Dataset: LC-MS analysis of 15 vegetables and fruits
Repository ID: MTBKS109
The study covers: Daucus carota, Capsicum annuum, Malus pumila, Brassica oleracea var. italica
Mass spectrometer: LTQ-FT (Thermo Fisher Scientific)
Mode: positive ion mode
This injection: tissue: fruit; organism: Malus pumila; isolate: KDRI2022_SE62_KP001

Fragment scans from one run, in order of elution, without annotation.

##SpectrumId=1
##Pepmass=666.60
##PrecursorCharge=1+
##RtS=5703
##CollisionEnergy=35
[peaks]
648.34 : 100.0
649.12 : 54.6
630.44 : 48.8
525.51 : 30.8
314.17 : 29.0
618.49 : 23.3
225.12 : 21.3
610.37 : 21.1
608.42 : 19.7
632.39 : 19.3
592.42 : 18.1
612.76 : 18.1
613.51 : 17.9
430.38 : 16.5
403.91 : 14.7
602.32 : 14.5
490.47 : 14.5
465.38 : 14.4
599.35 : 14.1
311.46 : 14.0
219.19 : 12.7
579.25 : 12.4
536.43 : 12.4
479.38 : 11.7
591.31 : 11.6
666.42 : 11.2
434.41 : 11.0
351.38 : 10.8
498.25 : 10.5
577.65 : 10.3
226.98 : 9.4
442.58 : 9.1
637.46 : 9.1
415.44 : 9.0
605.38 : 9.0
609.06 : 8.4

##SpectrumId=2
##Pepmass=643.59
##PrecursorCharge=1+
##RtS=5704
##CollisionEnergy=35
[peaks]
625.39 : 100.0
335.26 : 68.6
626.45 : 31.7
607.12 : 31.6
643.66 : 27.1
455.30 : 17.7
453.20 : 17.5
393.40 : 16.7
569.09 : 14.5
336.55 : 14.3
463.43 : 12.7
288.22 : 12.5
251.09 : 11.9
572.63 : 11.0
439.37 : 10.7
477.54 : 10.3
253.96 : 10.3
483.32 : 10.2
469.40 : 10.0
347.44 : 9.9
467.58 : 9.9
495.38 : 9.4
265.08 : 9.3
381.24 : 8.6
485.36 : 8.4
450.20 : 8.3
365.26 : 8.3
295.29 : 8.0
525.60 : 8.0
499.18 : 7.8
435.45 : 7.8
196.06 : 7.7
401.20 : 7.4
611.83 : 7.3
309.32 : 7.3
389.35 : 7.2

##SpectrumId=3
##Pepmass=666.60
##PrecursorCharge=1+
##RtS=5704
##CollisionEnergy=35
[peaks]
649.31 : 100.0
631.33 : 26.4
650.77 : 25.1
417.40 : 18.8
329.37 : 18.4
609.41 : 16.5
479.36 : 14.4
635.42 : 14.4
439.02 : 14.1
271.09 : 13.2
445.29 : 13.0
435.57 : 12.9
487.52 : 12.3
553.51 : 12.1
605.98 : 11.0
650.17 : 10.8
632.55 : 10.5
607.52 : 9.9
594.40 : 9.6
610.24 : 9.4
477.59 : 9.1
319.40 : 9.1
311.30 : 8.9
537.17 : 8.6
369.31 : 8.4
286.91 : 8.4
327.60 : 8.2
345.09 : 8.0
419.55 : 7.6
574.62 : 7.6
526.43 : 7.6
611.30 : 7.6
511.37 : 7.0
466.31 : 6.9
350.47 : 6.8
409.31 : 6.7

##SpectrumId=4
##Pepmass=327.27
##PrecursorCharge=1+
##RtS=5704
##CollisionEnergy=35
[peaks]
310.22 : 100.0
309.43 : 14.6
282.29 : 6.6
250.13 : 5.6
214.00 : 5.0
249.06 : 4.9
292.29 : 4.8
228.20 : 3.4
128.80 : 3.2
129.96 : 3.2

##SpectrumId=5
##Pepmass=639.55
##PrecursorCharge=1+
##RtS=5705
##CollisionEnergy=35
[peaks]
621.48 : 100.0
389.30 : 76.3
406.92 : 45.1
611.52 : 33.6
371.34 : 20.6
387.25 : 20.2
622.38 : 16.6
579.22 : 12.4
607.47 : 11.4
563.05 : 11.0
443.32 : 8.3
205.06 : 7.5
369.27 : 7.4
526.70 : 6.2
603.40 : 5.9
219.01 : 5.4
551.26 : 5.1
419.34 : 5.1
565.41 : 5.0
260.99 : 4.7
549.31 : 4.6
590.57 : 4.6
331.29 : 4.4
188.97 : 4.1
411.38 : 3.9
463.42 : 3.9
558.78 : 3.6
594.70 : 3.6
475.30 : 3.5
548.44 : 3.4
513.36 : 3.4
391.29 : 3.4
439.14 : 3.4
249.14 : 3.3
553.52 : 3.2
435.44 : 3.2

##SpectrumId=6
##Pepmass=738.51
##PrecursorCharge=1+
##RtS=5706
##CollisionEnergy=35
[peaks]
597.52 : 100.0
598.48 : 37.2

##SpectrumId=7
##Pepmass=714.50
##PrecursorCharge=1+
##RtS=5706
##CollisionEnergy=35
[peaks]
573.43 : 100.0
696.24 : 4.6

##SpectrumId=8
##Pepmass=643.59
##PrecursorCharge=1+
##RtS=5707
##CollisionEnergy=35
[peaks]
335.52 : 100.0
625.15 : 63.5
625.87 : 49.0
611.42 : 23.7
337.18 : 19.9
439.26 : 19.7
336.52 : 18.9
509.36 : 17.9
597.49 : 17.3
495.55 : 17.1
297.19 : 16.9
567.12 : 16.1
485.62 : 13.2
605.40 : 12.8
626.72 : 12.7
309.41 : 12.3
608.26 : 11.8
435.43 : 11.6
573.46 : 9.8
283.23 : 9.7
273.30 : 9.6
370.52 : 9.6
379.23 : 9.4
438.12 : 9.4
555.59 : 9.4
402.55 : 9.3
430.64 : 9.3
521.48 : 9.2
393.58 : 9.1
576.27 : 9.1
390.91 : 9.0
291.23 : 8.9
551.00 : 8.6
415.12 : 8.5
403.17 : 8.3
581.75 : 8.3

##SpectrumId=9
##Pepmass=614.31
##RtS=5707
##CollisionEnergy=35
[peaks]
596.76 : 100.0
579.23 : 42.2
572.07 : 37.1
352.25 : 29.9
595.46 : 29.2
561.10 : 25.1
306.97 : 20.9
565.45 : 18.2
550.46 : 17.4
555.46 : 17.2
427.43 : 15.8
487.53 : 15.5
428.64 : 14.5
568.07 : 13.3
470.60 : 12.9
540.64 : 12.1
442.09 : 12.1
449.80 : 12.0
212.07 : 11.8
543.12 : 11.8
597.72 : 11.6
433.69 : 11.4
296.03 : 11.1
417.28 : 11.0
562.49 : 9.9
529.47 : 9.6
547.41 : 9.6
573.61 : 9.6
512.20 : 9.5
501.97 : 9.3
393.37 : 9.2
415.45 : 9.1
348.19 : 9.0
337.34 : 8.9
528.76 : 8.8
365.59 : 8.5

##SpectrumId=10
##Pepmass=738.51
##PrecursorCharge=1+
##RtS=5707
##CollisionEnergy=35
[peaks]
598.43 : 100.0
599.56 : 85.4

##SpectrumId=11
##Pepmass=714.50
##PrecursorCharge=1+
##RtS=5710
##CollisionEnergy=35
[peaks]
573.59 : 100.0
696.46 : 4.7
697.37 : 4.6

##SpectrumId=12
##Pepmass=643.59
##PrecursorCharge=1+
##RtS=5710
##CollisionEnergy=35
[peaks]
625.41 : 100.0
335.56 : 63.3
336.63 : 33.8
483.39 : 25.4
307.06 : 23.9
356.18 : 20.8
624.28 : 20.1
321.16 : 17.9
393.24 : 14.7
585.31 : 13.9
407.20 : 13.3
626.27 : 12.7
383.40 : 12.6
573.47 : 12.6
579.18 : 11.4
506.52 : 10.1
455.31 : 9.9
597.15 : 9.9
527.78 : 9.5
561.16 : 9.4
373.24 : 9.3
590.40 : 9.2
481.34 : 8.9
334.47 : 8.7
308.96 : 8.7
332.99 : 8.5
599.55 : 8.3
457.23 : 7.9
223.06 : 7.8
260.98 : 7.6
221.11 : 7.5
513.37 : 7.4
600.27 : 7.3
371.00 : 7.3
453.28 : 7.2
608.35 : 6.9

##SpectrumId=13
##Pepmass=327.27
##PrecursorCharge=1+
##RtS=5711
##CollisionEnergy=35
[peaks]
310.17 : 100.0
250.18 : 5.9
282.22 : 4.5
292.34 : 4.0
228.12 : 3.8
214.13 : 3.8
249.20 : 3.5
128.93 : 3.3

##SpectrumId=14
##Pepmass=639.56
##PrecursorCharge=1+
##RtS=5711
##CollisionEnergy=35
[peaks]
621.61 : 100.0
389.22 : 75.3
387.32 : 34.9
407.11 : 31.5
611.52 : 29.1
371.17 : 23.6
369.33 : 11.7
551.30 : 9.4
603.19 : 7.9
391.32 : 7.7
565.44 : 7.4
620.76 : 7.3
205.05 : 6.0
622.68 : 5.9
331.18 : 5.7
202.95 : 5.5
311.16 : 5.3
602.41 : 5.3
409.11 : 5.3
345.41 : 5.1
313.22 : 4.8
449.14 : 4.8
579.54 : 4.7
327.47 : 4.5
553.63 : 4.5
568.98 : 4.4
406.41 : 4.2
333.36 : 4.0
604.24 : 3.8
403.33 : 3.8
367.27 : 3.6
373.40 : 3.6
257.00 : 3.5
405.17 : 3.5
283.16 : 3.4
261.05 : 3.4

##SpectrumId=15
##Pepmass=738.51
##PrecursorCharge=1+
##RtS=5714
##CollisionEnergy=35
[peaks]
598.39 : 100.0
599.57 : 93.4
721.48 : 3.2

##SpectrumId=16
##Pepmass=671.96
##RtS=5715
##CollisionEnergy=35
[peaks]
653.34 : 100.0
654.35 : 22.8
551.21 : 12.5
625.01 : 10.7
581.61 : 10.1
635.97 : 10.0
622.01 : 9.0
543.64 : 8.5
339.46 : 8.4
611.51 : 7.6
483.40 : 6.4
600.55 : 6.3
605.35 : 6.1
387.04 : 5.8
323.15 : 5.7
471.76 : 5.7
613.29 : 5.4
539.15 : 5.3
398.63 : 5.1
525.33 : 4.8
579.72 : 4.6
465.37 : 4.5
419.65 : 4.5
395.59 : 4.2
351.42 : 4.2
597.15 : 4.1
241.15 : 4.1
320.99 : 3.9
361.19 : 3.9
319.13 : 3.9
457.17 : 3.7
541.56 : 3.7
325.13 : 3.5
344.02 : 3.5
655.17 : 3.4
192.51 : 3.4

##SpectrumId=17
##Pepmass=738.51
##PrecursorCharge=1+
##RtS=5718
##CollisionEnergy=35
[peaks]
597.55 : 100.0

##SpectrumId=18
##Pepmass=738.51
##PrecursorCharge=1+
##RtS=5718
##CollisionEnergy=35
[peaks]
597.49 : 100.0
598.54 : 40.3

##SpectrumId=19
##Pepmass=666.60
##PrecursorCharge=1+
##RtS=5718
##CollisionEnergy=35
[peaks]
649.50 : 100.0
622.10 : 18.6
415.44 : 16.7
609.39 : 15.9
650.58 : 15.0
337.15 : 11.6
493.55 : 10.6
417.18 : 10.4
600.34 : 10.4
311.47 : 10.0
319.37 : 9.1
435.12 : 9.1
423.48 : 8.8
347.33 : 8.6
601.38 : 8.4
308.02 : 8.3
479.60 : 7.9
648.07 : 7.5
593.66 : 7.4
523.46 : 7.2
425.31 : 7.1
607.37 : 6.9
349.18 : 6.8
633.48 : 6.5
329.32 : 6.2
377.54 : 5.8
239.24 : 5.5
271.19 : 5.4
249.28 : 5.3
514.48 : 5.1
623.43 : 5.1
441.52 : 5.1
335.14 : 5.0
277.09 : 4.9
323.39 : 4.9
453.70 : 4.8

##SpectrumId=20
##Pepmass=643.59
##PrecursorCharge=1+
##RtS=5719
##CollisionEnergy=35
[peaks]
626.49 : 100.0
591.29 : 70.5
627.31 : 67.7
609.16 : 53.9
608.08 : 46.6
336.40 : 45.4
335.35 : 40.6
357.39 : 36.3
221.12 : 30.0
261.22 : 29.5
383.67 : 26.9
531.41 : 26.0
514.56 : 25.8
563.08 : 24.8
523.05 : 24.5
435.62 : 23.9
585.38 : 22.5
299.29 : 21.2
325.06 : 21.1
503.53 : 21.1
497.45 : 20.4
600.93 : 20.3
269.92 : 20.0
593.39 : 19.0
249.07 : 18.0
205.17 : 18.0
337.34 : 17.5
533.40 : 17.3
207.20 : 17.1
460.62 : 16.3
454.55 : 14.3
510.55 : 14.3
599.34 : 14.0
587.99 : 13.5
256.15 : 13.2
584.19 : 12.7

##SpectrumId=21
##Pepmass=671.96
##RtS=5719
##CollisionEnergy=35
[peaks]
653.52 : 100.0
654.57 : 25.9
636.49 : 17.7
567.02 : 15.1
626.03 : 15.0
618.03 : 9.9
627.38 : 9.6
265.16 : 9.3
540.90 : 8.1
551.47 : 7.5
611.42 : 7.3
417.32 : 7.2
485.92 : 7.1
597.43 : 6.5
355.16 : 6.4
393.27 : 6.4
366.71 : 5.6
509.33 : 5.5
419.46 : 5.5
295.50 : 5.3
411.34 : 5.2
409.43 : 5.1
315.46 : 4.9
297.08 : 4.7
451.43 : 4.7
441.24 : 4.7
491.58 : 4.6
423.28 : 4.6
481.13 : 4.3
467.45 : 4.3
613.37 : 4.2
652.09 : 4.2
495.37 : 4.2
581.21 : 4.1
635.16 : 4.0
444.28 : 4.0

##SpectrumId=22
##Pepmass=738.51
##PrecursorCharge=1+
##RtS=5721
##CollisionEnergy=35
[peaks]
597.56 : 100.0

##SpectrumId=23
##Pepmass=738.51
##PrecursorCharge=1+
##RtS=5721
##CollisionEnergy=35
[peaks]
597.47 : 100.0
598.49 : 41.9

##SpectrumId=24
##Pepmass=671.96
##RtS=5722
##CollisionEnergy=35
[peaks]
653.43 : 100.0
635.44 : 20.2
613.39 : 18.7
583.40 : 14.1
419.16 : 13.4
654.73 : 13.2
463.25 : 12.2
417.35 : 11.9
265.27 : 11.5
499.31 : 10.1
596.96 : 9.2
371.27 : 8.9
469.33 : 8.3
555.37 : 8.1
567.10 : 7.9
654.11 : 7.7
450.49 : 7.4
467.18 : 7.1
195.14 : 6.3
426.19 : 6.1
290.85 : 6.1
539.49 : 5.8
544.60 : 5.5
377.38 : 5.5
503.14 : 5.5
642.61 : 5.3
366.98 : 5.3
369.22 : 5.1
456.10 : 5.1
589.49 : 5.1
375.48 : 5.1
481.35 : 5.0
501.19 : 5.0
530.52 : 5.0
628.57 : 4.8
537.19 : 4.8

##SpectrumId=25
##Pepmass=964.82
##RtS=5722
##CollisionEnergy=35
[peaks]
555.85 : 100.0
634.18 : 96.5
879.64 : 92.5
701.43 : 81.9
790.67 : 73.1
501.11 : 72.7
704.65 : 61.3
890.55 : 57.5
892.64 : 56.3
948.04 : 51.4
928.44 : 47.3
844.55 : 45.9
948.88 : 39.4
688.39 : 34.2
885.76 : 31.8
684.23 : 31.5
371.16 : 26.1
876.98 : 25.6
606.36 : 25.0
365.13 : 25.0
964.64 : 23.0
649.71 : 19.9
507.57 : 19.3
863.92 : 18.6
628.06 : 18.6
801.72 : 17.4
509.28 : 17.3
820.21 : 15.9
559.82 : 14.7
467.54 : 14.6
715.10 : 10.8

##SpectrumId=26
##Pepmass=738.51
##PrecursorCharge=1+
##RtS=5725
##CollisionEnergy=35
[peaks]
597.46 : 100.0

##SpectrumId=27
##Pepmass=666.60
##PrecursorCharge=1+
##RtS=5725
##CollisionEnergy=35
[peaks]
648.67 : 100.0
649.47 : 44.0
617.27 : 34.4
568.21 : 29.8
589.53 : 23.8
630.47 : 23.4
609.51 : 22.6
611.95 : 22.2
620.52 : 21.0
575.53 : 19.7
592.50 : 17.2
389.32 : 17.0
379.63 : 16.2
581.41 : 15.2
555.57 : 14.4
405.53 : 13.9
553.92 : 13.2
541.39 : 13.0
384.78 : 12.5
622.31 : 12.5
336.02 : 12.3
421.22 : 12.3
603.21 : 12.3
579.27 : 12.1
446.28 : 11.6
393.20 : 11.3
373.27 : 10.8
406.34 : 10.7
381.03 : 10.6
517.73 : 10.2
296.72 : 9.8
558.70 : 9.7
394.32 : 9.3
619.91 : 9.2
372.38 : 8.5
461.15 : 8.1

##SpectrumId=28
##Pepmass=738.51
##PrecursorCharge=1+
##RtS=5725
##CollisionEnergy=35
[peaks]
597.49 : 100.0
598.51 : 39.8

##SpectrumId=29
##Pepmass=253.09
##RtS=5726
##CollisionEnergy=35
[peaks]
150.89 : 100.0
235.16 : 47.0
253.13 : 33.8
238.11 : 25.0
128.93 : 20.9
225.18 : 18.9
211.14 : 10.8
179.17 : 9.4
177.00 : 7.7
193.16 : 7.5
122.91 : 7.0
151.89 : 6.9
169.09 : 6.8
197.08 : 6.6
195.07 : 5.6
234.34 : 5.0
217.16 : 5.0
102.90 : 4.4
139.01 : 4.0
120.95 : 3.8
184.80 : 3.8
194.46 : 3.6
238.87 : 3.5
167.15 : 3.0

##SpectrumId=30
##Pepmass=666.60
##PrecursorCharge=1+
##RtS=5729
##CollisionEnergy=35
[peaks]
648.46 : 100.0
631.16 : 36.8
634.41 : 30.5
649.26 : 22.6
581.07 : 22.2
369.05 : 20.3
592.57 : 19.7
447.49 : 16.1
199.02 : 16.1
588.59 : 15.4
595.57 : 14.6
448.39 : 14.2
449.43 : 13.6
495.27 : 13.5
321.11 : 13.1
279.13 : 13.0
609.42 : 12.9
545.64 : 12.0
568.31 : 11.9
463.35 : 11.7
341.54 : 10.9
412.92 : 10.7
452.44 : 10.0
614.37 : 9.7
395.47 : 9.6
489.65 : 9.6
296.27 : 9.5
393.66 : 9.4
620.47 : 9.3
481.36 : 9.3
415.15 : 9.1
536.32 : 9.0
617.50 : 8.8
519.83 : 8.8
578.69 : 8.7
591.51 : 8.4

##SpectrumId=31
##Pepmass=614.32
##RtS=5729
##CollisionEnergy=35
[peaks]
596.48 : 100.0
572.26 : 65.1
595.57 : 57.5
597.38 : 42.4
305.41 : 33.0
579.38 : 30.2
352.27 : 29.9
573.23 : 21.9
426.33 : 16.1
221.13 : 15.3
351.45 : 15.1
578.44 : 14.1
270.97 : 13.9
365.39 : 12.5
463.81 : 12.4
532.96 : 12.3
306.33 : 12.1
227.19 : 11.9
524.52 : 11.5
353.34 : 11.2
456.55 : 10.9
565.42 : 10.9
429.37 : 10.8
278.05 : 10.7
320.94 : 10.7
415.36 : 9.4
513.91 : 9.1
432.16 : 9.0
505.18 : 9.0
257.86 : 8.4
337.31 : 8.3
561.57 : 8.2
492.15 : 8.2
538.72 : 8.0
586.93 : 8.0
568.05 : 7.8

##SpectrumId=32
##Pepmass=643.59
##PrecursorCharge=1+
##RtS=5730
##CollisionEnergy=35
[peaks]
626.52 : 100.0
336.17 : 36.0
608.18 : 26.5
365.39 : 25.0
617.42 : 21.2
598.29 : 17.7
440.65 : 15.6
210.98 : 15.3
317.37 : 15.3
371.62 : 14.1
220.99 : 13.8
603.26 : 13.3
532.52 : 13.2
586.21 : 13.2
581.41 : 12.7
584.18 : 12.2
570.35 : 12.0
586.84 : 11.6
527.84 : 11.5
420.22 : 10.9
627.56 : 10.6
554.36 : 10.4
468.36 : 9.8
596.93 : 9.7
299.21 : 9.5
602.11 : 9.2
548.44 : 9.0
445.47 : 9.0
311.16 : 8.7
318.91 : 8.6
577.53 : 8.4
219.33 : 8.4
512.45 : 8.3
542.42 : 8.0
344.67 : 7.6
481.02 : 7.5

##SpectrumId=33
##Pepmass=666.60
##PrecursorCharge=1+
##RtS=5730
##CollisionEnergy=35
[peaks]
650.40 : 100.0
633.35 : 25.7
298.86 : 16.8
623.32 : 16.1
416.38 : 14.7
615.00 : 14.5
637.46 : 13.6
651.31 : 12.4
350.43 : 10.3
443.50 : 10.1
573.71 : 10.0
605.47 : 9.9
303.32 : 9.2
608.72 : 9.1
369.31 : 8.1
520.50 : 7.9
652.73 : 7.6
603.77 : 7.0
620.11 : 6.8
234.90 : 6.7
621.69 : 6.2
389.07 : 6.1
403.26 : 6.0
577.68 : 5.8
441.34 : 5.8
510.34 : 5.7
279.17 : 5.7
569.48 : 5.6
311.48 : 5.5
565.75 : 5.5
397.18 : 5.5
477.41 : 5.4
408.30 : 5.4
437.21 : 5.2
625.22 : 5.1
336.27 : 5.0

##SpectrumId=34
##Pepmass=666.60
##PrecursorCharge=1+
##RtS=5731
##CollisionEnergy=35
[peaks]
648.43 : 100.0
649.55 : 63.7
631.11 : 50.6
574.19 : 39.5
311.27 : 38.8
622.51 : 35.6
613.10 : 32.3
295.28 : 28.2
610.40 : 27.6
329.64 : 24.6
603.25 : 23.5
543.16 : 23.3
460.68 : 23.1
397.08 : 22.1
606.52 : 21.6
657.83 : 21.5
355.15 : 20.4
351.41 : 20.4
486.57 : 20.2
272.14 : 18.5
625.37 : 18.2
357.28 : 18.0
370.08 : 18.0
469.44 : 17.7
503.82 : 17.6
400.51 : 17.6
467.52 : 16.4
249.33 : 15.9
307.33 : 15.9
313.09 : 15.7
634.16 : 15.6
637.53 : 15.4
536.07 : 15.2
444.56 : 15.1
598.05 : 13.9
370.74 : 13.7

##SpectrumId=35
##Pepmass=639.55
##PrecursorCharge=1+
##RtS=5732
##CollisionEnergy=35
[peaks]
621.47 : 100.0
389.29 : 54.9
407.10 : 48.1
622.43 : 30.5
611.61 : 23.6
387.22 : 23.3
369.11 : 19.0
406.39 : 19.0
371.31 : 14.7
563.25 : 11.1
579.18 : 9.1
603.22 : 7.8
551.37 : 7.6
335.29 : 7.5
218.98 : 6.0
377.00 : 5.7
388.41 : 5.7
247.26 : 5.5
581.52 : 5.3
471.08 : 5.3
509.17 : 5.2
309.27 : 5.0
438.14 : 5.0
351.16 : 5.0
565.54 : 4.9
404.86 : 4.8
639.63 : 4.8
539.22 : 4.6
345.43 : 4.6
374.66 : 4.4
505.43 : 4.4
323.13 : 4.1
343.23 : 4.1
403.31 : 3.9
481.44 : 3.9
421.44 : 3.9

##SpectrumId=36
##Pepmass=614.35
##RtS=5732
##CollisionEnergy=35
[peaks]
596.85 : 100.0
595.58 : 62.1
572.34 : 50.8
565.23 : 42.6
352.23 : 29.1
597.51 : 25.9
579.56 : 25.4
529.31 : 20.9
306.56 : 20.2
307.34 : 19.4
361.25 : 17.7
278.12 : 14.3
573.29 : 14.3
521.56 : 13.4
333.47 : 13.4
578.06 : 13.1
482.33 : 13.0
578.86 : 12.5
215.29 : 12.4
322.72 : 12.0
568.54 : 11.8
336.08 : 10.8
301.54 : 10.6
191.04 : 10.5
576.12 : 10.1
391.21 : 10.0
282.27 : 9.8
384.34 : 9.2
570.55 : 9.1
305.24 : 9.0
339.52 : 8.9
353.15 : 8.6
200.88 : 8.6
534.73 : 8.1
198.18 : 7.9
563.16 : 7.9

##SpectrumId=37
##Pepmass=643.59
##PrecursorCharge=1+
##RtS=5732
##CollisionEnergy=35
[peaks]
625.32 : 100.0
335.42 : 99.4
597.24 : 31.7
336.40 : 31.0
401.56 : 29.0
568.97 : 24.3
626.18 : 24.0
608.51 : 20.1
607.86 : 17.3
471.14 : 16.1
593.97 : 15.6
373.02 : 15.5
294.27 : 14.9
421.44 : 14.6
523.18 : 14.4
583.83 : 14.2
624.36 : 13.8
278.61 : 12.2
589.48 : 12.0
297.22 : 12.0
483.55 : 11.9
337.43 : 11.6
281.07 : 11.6
399.42 : 10.7
379.48 : 10.3
609.34 : 10.3
369.22 : 10.1
613.16 : 10.1
553.38 : 9.9
261.51 : 9.9
555.37 : 9.8
415.47 : 9.6
225.10 : 9.3
643.64 : 9.1
493.20 : 9.0
515.57 : 8.9

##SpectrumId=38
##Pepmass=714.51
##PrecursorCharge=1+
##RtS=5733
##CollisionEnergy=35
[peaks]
573.49 : 100.0
695.47 : 8.2
696.28 : 4.3
697.61 : 4.2

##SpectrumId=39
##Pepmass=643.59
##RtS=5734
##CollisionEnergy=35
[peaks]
335.42 : 100.0
625.19 : 55.2
625.81 : 33.6
495.55 : 23.9
255.22 : 18.6
355.08 : 18.2
555.45 : 15.7
407.20 : 15.7
607.62 : 15.0
597.03 : 14.7
497.38 : 12.1
525.21 : 11.0
313.24 : 10.7
391.33 : 10.3
349.25 : 9.5
594.52 : 9.2
599.52 : 9.0
336.44 : 8.8
556.85 : 7.9
469.28 : 7.6
531.52 : 7.5
615.70 : 7.5
293.11 : 7.4
569.33 : 7.1
388.96 : 7.0
553.64 : 6.9
359.54 : 6.7
206.87 : 6.5
295.19 : 6.5
452.34 : 6.4
595.26 : 6.3
262.82 : 6.1
357.15 : 5.9
606.74 : 5.9
321.46 : 5.9
240.32 : 5.7

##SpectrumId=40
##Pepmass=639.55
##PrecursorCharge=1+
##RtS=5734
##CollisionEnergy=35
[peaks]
621.47 : 100.0
389.22 : 72.6
407.10 : 32.8
371.24 : 17.6
622.20 : 17.3
369.33 : 17.2
611.42 : 16.2
387.13 : 16.0
218.91 : 10.0
205.02 : 9.0
607.15 : 8.6
406.48 : 8.2
603.44 : 7.7
331.31 : 6.3
549.09 : 5.9
593.53 : 5.7
578.95 : 5.4
590.39 : 5.4
509.47 : 5.3
459.07 : 5.2
565.22 : 5.1
295.45 : 5.1
390.16 : 4.7
586.55 : 4.7
393.31 : 4.6
448.98 : 4.5
453.20 : 4.4
535.28 : 4.2
533.18 : 3.9
575.40 : 3.8
217.24 : 3.7
289.09 : 3.7
260.80 : 3.6
563.35 : 3.5
604.61 : 3.5
375.35 : 3.5
